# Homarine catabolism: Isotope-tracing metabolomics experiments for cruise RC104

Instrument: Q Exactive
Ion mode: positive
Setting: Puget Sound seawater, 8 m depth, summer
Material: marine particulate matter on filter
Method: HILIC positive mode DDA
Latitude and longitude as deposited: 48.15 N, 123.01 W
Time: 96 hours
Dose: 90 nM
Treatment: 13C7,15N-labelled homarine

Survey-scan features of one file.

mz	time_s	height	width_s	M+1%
244.912	593	1.0e4	22	-
212.074	593	9.3e3	57	-
225.936	593	9.3e3	6	-
236.074	594	8.5e3	12	-
174.043	595	1.9e4	22	-
132.121	595	1.7e4	9	-
114.987	595	1.7e4	17	-
198.930	595	1.6e4	30	-
160.018	595	1.5e4	18	-
65.027	595	1.3e4	54	-
132.074	597	3.4e4	16	-
132.129	597	2.9e4	13	-
95.049	597	2.5e4	10	-
333.879	597	2.1e4	26	-
265.907	597	1.5e4	10	-
716.024	597	1.3e4	8	-
132.084	597	1.1e4	12	-
213.094	597	9.4e3	21	-
142.123	597	8.5e3	8	-
131.710	598	5.0e4	19	-
132.496	598	4.9e4	11	-
176.092	598	4.5e4	19	-
220.012	598	2.8e4	41	-
274.274	598	2.2e4	14	-
99.980	598	1.6e4	24	-
161.100	599	3.8e4	14	-
273.015	599	2.8e4	20	-
147.095	599	2.0e4	15	-
143.011	599	2.0e4	14	-
574.034	599	1.1e4	11	-
136.075	601	4.4e4	15	-
151.042	601	4.2e4	14	-
120.024	601	2.0e4	5	-
116.985	601	1.9e4	14	-
73.077	601	1.5e4	24	-
576.032	601	1.4e4	6	-
275.012	601	1.4e4	13	-
761.010	602	6.3e4	31	-
245.186	602	2.7e4	12	-
132.130	602	2.4e4	11	-
